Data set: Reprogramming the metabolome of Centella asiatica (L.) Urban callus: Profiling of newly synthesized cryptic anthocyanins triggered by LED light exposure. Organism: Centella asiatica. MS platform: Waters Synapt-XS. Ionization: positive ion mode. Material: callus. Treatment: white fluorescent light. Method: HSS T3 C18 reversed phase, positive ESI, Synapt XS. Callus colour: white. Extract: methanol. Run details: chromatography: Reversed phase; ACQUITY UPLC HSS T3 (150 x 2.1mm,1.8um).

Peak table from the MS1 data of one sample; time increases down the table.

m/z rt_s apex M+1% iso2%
204.103 97 3.2e2 - -
504.203 98 5.6e2 28 -
224.147 98 3.0e2 - -
289.114 98 2.3e2 - -
226.174 99 2.7e2 - -
447.179 99 4.0e2 25 -
280.117 99 3.8e2 - -
190.125 100 4.3e2 - -
311.146 100 3.6e2 - -
233.166 100 3.2e2 - -
385.132 100 2.7e2 40 -
219.149 100 2.4e2 - -
277.108 100 3.4e2 - -
369.153 100 2.8e2 - -
190.120 100 5.7e2 - -
308.116 101 3.3e2 - -
226.136 101 5.5e2 - -
195.131 101 2.3e2 - -
235.135 102 4.1e2 - -
187.122 102 2.6e2 - -
171.163 102 2.6e2 - -
224.144 103 2.9e2 - -
381.108 103 4.5e2 - -
396.160 103 4.2e2 - -
158.973 103 2.3e2 - -
348.198 103 3.2e2 - -
354.311 103 2.4e2 - -
162.070 103 7.1e2 - -
348.203 103 3.2e2 - -
214.135 104 3.2e2 - -
474.260 104 2.5e2 - -
235.137 105 2.7e2 - -
361.179 105 2.5e2 - -
271.096 106 3.6e2 - -
354.310 106 2.6e2 - -
474.254 106 2.8e2 - -
371.130 107 3.2e2 - -
180.101 107 5.2e2 - -
504.201 107 4.2e2 34 -
255.180 107 2.9e2 - -
251.172 107 2.3e2 - -
206.100 107 4.4e2 - -
243.128 107 3.3e2 - -
213.103 108 7.5e2 - -
270.174 109 5.3e2 - -
347.121 109 4.3e2 - -
275.131 109 3.4e2 - -
356.175 109 2.7e2 - -
363.096 109 2.8e2 - -
253.147 109 2.7e2 - -
365.132 109 5.7e2 - -
347.128 109 3.6e2 - -
206.101 109 4.9e2 - -
354.314 109 2.9e2 - -
295.204 109 2.5e2 - -
255.183 109 2.4e2 - -
152.070 110 2.9e2 - -
301.197 110 4.5e2 - -
354.311 110 2.6e2 - -
201.085 110 2.3e2 - -
373.271 111 2.7e2 - -
389.231 111 3.8e2 - -
347.131 111 2.6e2 - -
388.210 111 2.5e2 - -
361.269 111 3.5e2 - -
354.194 112 4.5e2 - -
473.178 112 2.9e2 - -
340.186 112 2.9e2 - -
427.233 112 3.2e2 - -
232.076 112 2.6e2 - -
354.188 112 3.1e2 - -
365.132 113 5.0e2 - -
203.154 113 3.7e2 - -
476.230 113 3.0e2 - -
473.190 113 2.7e2 40 -
402.272 113 2.7e2 - -
250.080 113 2.7e2 - -
476.221 113 2.5e2 - -
561.216 113 3.1e2 30 -
181.109 113 2.4e2 - -
171.163 113 2.4e2 - -
360.179 113 7.1e2 - -
181.113 113 2.4e2 - -
267.101 113 2.4e2 - -
606.270 114 6.9e2 - -
627.200 114 4.2e2 - -
612.239 114 3.7e2 - -
380.219 114 3.1e2 - -
267.151 114 2.9e2 - -
334.084 114 2.4e2 - -
378.158 114 2.4e2 - -
358.139 114 3.0e2 - -
232.068 114 2.7e2 - -
261.112 114 2.7e2 - -
266.112 115 3.1e2 - -
217.172 116 4.0e2 - -
286.113 116 7.3e2 - -
262.126 116 2.6e2 - -
300.079 116 3.0e2 - -
414.159 117 3.6e2 21 -
224.146 117 3.5e2 - -
185.105 117 2.4e2 - -
254.179 118 6.8e2 - -
292.152 118 3.8e2 - -
386.177 118 4.7e2 - -
403.211 118 4.3e2 - -
249.077 118 4.3e2 - -
261.178 118 2.8e2 - -
280.116 118 2.4e2 - -
286.110 119 2.6e2 - -
164.087 119 4.1e2 - -
333.090 119 3.1e2 - -
224.143 119 2.7e2 - -
347.129 119 6.4e2 - -
254.180 120 5.6e2 - -
309.178 120 3.1e2 - -
191.122 120 2.5e2 - -
209.109 120 5.8e2 - -
295.198 120 5.8e2 - -
380.220 121 3.5e2 - -
200.003 121 3.1e2 - -
307.124 121 4.4e2 - -
289.113 122 6.6e2 - -
217.184 122 4.4e2 - -
413.097 122 2.5e2 - -
255.166 122 6.5e2 - -
325.137 122 4.2e2 - -
456.236 122 2.9e2 - -
431.249 122 2.4e2 - -
158.976 122 2.8e2 - -
158.016 122 2.7e2 - -
374.138 123 4.0e2 - -
280.120 123 2.5e2 - -
302.192 123 3.3e2 - -
365.131 123 2.3e2 - -
237.103 123 3.3e2 - -
181.111 124 2.8e2 - -
458.261 124 2.7e2 - -
356.183 124 2.6e2 - -
284.143 124 2.5e2 - -
200.005 124 2.5e2 - -
202.123 124 7.9e2 - -
380.177 125 7.8e2 - -
474.216 125 3.0e2 - -
363.192 125 2.9e2 - -
680.172 125 2.6e2 - -
328.183 125 2.5e2 - -
272.179 125 2.5e2 - -
249.140 125 2.5e2 - -
157.111 125 3.7e2 - -
458.228 125 2.6e2 - -
457.232 125 4.9e2 - -
253.137 125 2.8e2 - -
458.235 125 2.8e2 - -
280.119 125 2.6e2 - -
476.243 125 2.6e2 - -
261.167 125 2.6e2 - -
504.246 125 4.2e2 - -
396.151 125 3.7e2 - -
276.179 125 2.7e2 - -
479.175 126 2.9e2 - -
490.230 126 5.9e2 33 -
190.101 126 5.4e2 - -
281.170 126 3.7e2 - -
131.060 126 3.5e2 - -
509.244 126 3.1e2 - -
295.150 126 2.7e2 - -
483.240 126 2.5e2 - -
454.227 127 3.2e2 - -
391.211 127 2.5e2 - -
746.310 127 5.0e2 - -
302.191 127 3.3e2 - -
512.229 127 2.3e2 50 -
308.196 127 5.7e2 - -
267.097 127 4.0e2 - -
561.216 127 3.9e2 40 -
526.277 127 3.4e2 49 -
283.071 127 2.7e2 - -
383.170 127 2.4e2 - -
521.266 127 5.0e2 - -
442.172 127 4.9e2 37 -
221.110 127 4.0e2 - -
218.156 127 3.5e2 - -
260.182 127 3.2e2 - -
233.168 127 3.2e2 - -
330.144 127 2.4e2 - -
303.190 128 6.8e2 - -
219.151 128 5.2e2 - -
606.269 128 4.7e2 - -
627.200 128 3.7e2 30 -
607.280 128 2.3e2 40 -
347.135 128 4.6e2 30 -
228.067 128 4.2e2 - -
249.145 128 3.0e2 - -
224.146 128 2.6e2 - -
208.071 128 2.5e2 - -
328.162 128 3.5e2 - -
314.099 129 4.2e2 - -
394.217 129 3.0e2 - -
394.227 129 2.6e2 - -
